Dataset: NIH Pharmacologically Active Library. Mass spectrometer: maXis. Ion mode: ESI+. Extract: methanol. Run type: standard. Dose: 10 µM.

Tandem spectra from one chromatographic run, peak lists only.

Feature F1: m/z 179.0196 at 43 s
strong (>30%): 101.0026 134.0916 130.0387 137.0719 137.9658
medium (5-30%): 158.9565 125.9675

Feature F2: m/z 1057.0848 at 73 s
strong (>30%): 943.9748
medium (5-30%): 648.0043 944.9473 691.8013 136.0706 795.7672 468.0648 742.2267 945.0074 277.0582 944.0767 687.0457 677.9360 714.7981 674.8560 906.5646 610.7343 945.9847 918.0167 874.5751 919.3318 1037.9010 944.5651

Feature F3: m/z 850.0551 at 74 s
strong (>30%): 543.9529 536.7585 243.9362 339.9286 522.0950 245.0753 274.9849 191.8571 134.9966 546.8348 642.7710 789.6591 675.7042 675.9888 455.8709 808.0012 808.0880 715.7562
medium (5-30%): 523.9340 812.2802 688.8414 77.9559

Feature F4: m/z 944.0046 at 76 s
strong (>30%): 944.0117 226.9556 565.9653 699.7759 736.9167 611.7823 530.7852 794.7343 901.9620
medium (5-30%): 723.1340 375.9226 691.1836 396.9944 717.6583 548.7772

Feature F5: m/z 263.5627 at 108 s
strong (>30%): 113.0153 141.0083 182.0335 114.0249
medium (5-30%): 170.0415 154.0441 144.0084 58.0104 140.0033 173.9752 152.0325 108.0447 213.7942 137.0719 155.0412 122.0029 65.8958 137.0137 178.0389 155.0660 140.0355 141.0454 168.0231 180.0229 203.0543 234.9497 113.9342 172.9830

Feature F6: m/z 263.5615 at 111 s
strong (>30%): 113.0170 182.0378 234.9619
medium (5-30%): 131.0917 105.0433 194.9239 109.9063 140.0025 114.0236 123.0150 136.9648 132.9784 168.9893 174.9689 195.9979 130.9800 141.0430 141.0123 179.9775 208.9244 105.0045 100.0194 126.0077 138.0103 116.0193 153.0157 118.9098 198.9262

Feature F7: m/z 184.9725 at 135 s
strong (>30%): 116.9729 171.8994 102.9344 138.9657 152.0397 176.8959 98.9651 140.9530
medium (5-30%): 74.0640 104.9922

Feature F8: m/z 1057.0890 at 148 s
strong (>30%): 943.9978 136.0746 64.0796 137.0743 154.0837 649.7285 771.0010 944.1008 945.9548 110.0985 944.9918 1001.9578
medium (5-30%): 673.7711 954.7780 745.7071 820.1733 823.5569

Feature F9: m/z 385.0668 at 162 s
strong (>30%): 141.0116 113.0192 124.0200 135.0558 112.0408 114.0303 141.0399 281.9564
medium (5-30%): 114.0159 123.0583 143.0428 95.0856 107.0602 202.0602 199.0499 169.9975 225.0379 325.1899 153.0141 167.0623 146.9130 152.0203 233.0500 115.0161 125.9006 172.0485 198.0263 168.0155

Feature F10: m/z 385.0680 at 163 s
strong (>30%): 113.0167 141.0094 124.0240 152.0167 142.0131 184.0409
medium (5-30%): 108.0675 235.9881 338.7956 119.0379 177.0549 122.0651 129.0307 166.8950 98.9969 141.0435 353.0378 125.0088 172.0249 247.0515 58.0134 238.9294 262.0477 178.9722 196.0041 208.0421 220.0378 146.8598

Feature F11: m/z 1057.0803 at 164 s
strong (>30%): 943.9902 107.9599
medium (5-30%): 140.0732 648.9216 691.9111 136.0694 849.2974 677.7131 585.9595 842.7441 791.6569 945.0084 920.5693 548.6980 945.8806 50.9224
weak (<5%): 579.3057

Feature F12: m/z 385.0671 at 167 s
strong (>30%): 141.0132 113.0160 184.0403 143.0069
medium (5-30%): 168.0196 114.0257 152.0159 124.0221 107.0596 108.0687 153.0115 211.9975 65.8974 204.0679 144.0035 142.0143 234.9434 120.8579 141.0391 133.0495 274.9682 98.9919 295.9345 98.9236 139.0127 239.9878 226.0000 230.9186

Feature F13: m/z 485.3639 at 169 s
strong (>30%): 102.0908 184.1685 123.1220 303.0052 219.0437 307.3794 485.3597 111.0274 119.0659 103.0969 138.0147 97.0067 282.8890 137.9236 361.8551
medium (5-30%): 125.0131 207.0669 218.0022 355.3761 126.0092 166.0242 121.0767 123.0580 124.1245 194.0770 343.0359 125.0487 185.0050

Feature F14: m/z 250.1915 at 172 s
strong (>30%): 116.1062 145.0450 123.1155 99.0483 101.9695 158.0993 114.8665 50.9862 101.0161 145.9903
medium (5-30%): 171.0966 202.1036 216.9398 95.0797 134.9433 198.9344 157.0500 225.0047 117.1129 155.8973 246.1387 92.0724

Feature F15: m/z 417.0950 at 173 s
strong (>30%): 141.0111 113.0143
medium (5-30%): 167.0761 98.9829 253.0140 186.0596 151.0669 167.0913 242.9763 339.2496 159.0174 241.9969 112.0238 225.9131 149.0287 264.0229 225.0434 184.0299 236.0000 245.0376 323.0644 341.2431 133.0334 93.1008 114.0212 98.9987 223.9847 255.8342

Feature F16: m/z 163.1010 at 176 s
strong (>30%): 160.0752 117.0575 158.0559
medium (5-30%): 118.0657 146.0601 159.0706 145.0496 156.0751 161.0473 161.0755 130.0660 96.0487 94.0655 128.0535 89.1172 144.0441 102.0519 88.0159 107.8565 136.1123 114.0893 145.8172 157.0800

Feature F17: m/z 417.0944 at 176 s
strong (>30%): 141.0117 113.0153
medium (5-30%): 184.0433 141.0426 152.0202 115.0065 172.9781 138.1763 183.0019 292.0093 72.0904 152.0570 309.0254 169.0419 172.0457 173.0761 147.0673 186.0190 167.0812 168.0238 201.0672 227.0515 228.0308 231.0427 143.0085 216.1228 144.0107 167.0222

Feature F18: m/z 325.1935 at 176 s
strong (>30%): 160.0754 167.1264 184.0768 172.0763 186.0880 307.1744 183.0624 212.1124 229.0894 141.0619 142.0633 252.1331 136.1180 265.1335 174.0821 145.0614 158.0594 174.0569 197.0609 213.0933 149.9780 198.0922 252.0948 282.1567 297.2028 162.0931 169.0540 106.0616

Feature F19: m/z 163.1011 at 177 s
strong (>30%): 160.0749 117.0576 146.0595
medium (5-30%): 145.0496 130.0646 122.0950 118.0626 147.0693 158.0617 159.0712 128.0513 148.0382 136.1129 161.0780 112.9176 116.0493 95.0700 88.8882 99.0464 96.0838 102.0479 103.0537 150.0438 68.9087 79.8938 101.0531 132.8361 156.0490

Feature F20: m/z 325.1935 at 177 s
strong (>30%): 325.1893 307.1801 160.0743 173.0835 226.1214 107.0745 184.0754 253.1373 189.0809 172.0792 202.0839
medium (5-30%): 117.0656 297.1917 290.1562 198.0927 199.0609 267.1565 277.1376 108.0819 159.8108 46.0159 174.0574 127.0353 223.1160 199.1957 118.0627 130.0682 254.1150

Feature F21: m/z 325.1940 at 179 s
strong (>30%): 186.0905 172.0757 307.1783 184.0740 202.0848 160.0731 253.1313 173.0848 252.1365 174.0922 189.0799
medium (5-30%): 145.0539 166.1204 171.0695 198.0858 251.1158 167.0697 183.0746 161.0801 308.1797 143.0675 158.0627 182.0526 210.0874 147.1107 109.0785 170.0555 207.0728

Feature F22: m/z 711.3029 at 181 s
strong (>30%): 325.1912 405.1128 387.1092 371.0979 407.1207 305.1708 388.1153 406.1208 369.0954 208.0704 305.0363 326.1852 153.8437 306.1725 405.1584 203.0056 555.4215 334.9154 518.7612
medium (5-30%): 136.1109 271.9267 515.7510 246.0634 275.0041 354.0676 356.0516 383.7573 370.1086

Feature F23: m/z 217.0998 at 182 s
strong (>30%): 160.0775 189.0989 159.0641 158.0667 174.0773
medium (5-30%): 141.0522 183.0663 161.1696 162.0653 145.0753 146.0575 146.0815 133.8679 131.0709 135.0311 117.0569 157.0673 145.0535 167.0747 188.0439 161.9007 177.0441 188.0630 161.0559 169.0486 118.0625 152.0371 176.9037

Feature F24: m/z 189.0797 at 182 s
strong (>30%): 146.0599 117.0557 174.0555 145.0498 118.0655 160.0735 158.0551
medium (5-30%): 147.0658 113.9595 118.0855 148.0317 121.0283 65.9829 133.0540 52.0376 159.0667 72.9650 156.0661 129.0576 138.0474 143.0757 173.0677 119.0701 145.0801 175.0532 130.0648 128.0398 144.0296

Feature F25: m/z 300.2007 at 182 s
strong (>30%): 202.1064 116.1060 144.0654 245.1413 143.0897 132.0846 140.9293 163.1007
medium (5-30%): 98.1076 167.9170 158.9186 116.9384 159.0692 123.1181 146.0743 190.1019 67.0608 169.1107 278.1653 298.1708 101.9513 194.9068 101.0189 102.0902 64.9122 246.2634 203.1135 189.0770

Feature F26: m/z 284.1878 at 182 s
strong (>30%): 145.0509 202.1069 143.0929 95.0835
medium (5-30%): 147.0647 123.1165 153.0031 124.1211 101.0189 144.0678 127.0508 216.9337 146.0515 280.0273 99.0389 121.1030 112.1459 126.0567 160.0774 175.0634 159.0667 189.0755 203.1169 102.1021 110.1003 140.0447 134.9732 178.9906

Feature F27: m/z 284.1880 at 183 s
strong (>30%): 145.0510 202.1053 123.1157 284.1898 128.1099 228.1137 141.0241 101.0241 99.0424 143.0963 169.0954 102.0913
medium (5-30%): 61.9498 184.1183 160.0600 166.0014 140.1391 227.1369 203.1100 142.9617 149.0970 183.0450 124.1180 126.0569 170.0726 189.9980 201.0964 202.0742

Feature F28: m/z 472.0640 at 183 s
strong (>30%): 126.0100 140.0552 125.0038 128.0274 106.0632 195.0294 149.0727 205.9317 314.8079
medium (5-30%): 303.0416 200.9666 137.0300 143.9797 324.0672 104.0481 123.1134 192.0323 193.0720 196.9548 166.0296 210.9864 171.0551 184.0022 211.9937 191.0419 227.0036 303.0151 121.0782

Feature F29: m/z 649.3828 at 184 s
strong (>30%): 325.1892
medium (5-30%): 327.2040 108.0757 166.1245 271.0746 279.0162 303.6817 184.0643 189.0746 200.1154 265.1389 326.1855 210.9488 160.0676 325.2507 253.1277 308.9416 279.1592 194.0162 402.9172 404.9132 143.0688 326.0588 226.9736 443.8715 45.9484 307.1736 339.1253

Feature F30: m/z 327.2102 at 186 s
strong (>30%): 327.2076 309.1940 160.0754 172.0757
medium (5-30%): 184.0756 227.1170 281.1597 174.0942 155.0722 224.1088 198.0914 186.0906 196.0718 253.1366 187.0968 254.1400 268.1641 237.1078 123.1156 238.1163 325.1900 210.0879 199.0890 183.0697 211.0928 157.0551 158.0568 168.1392
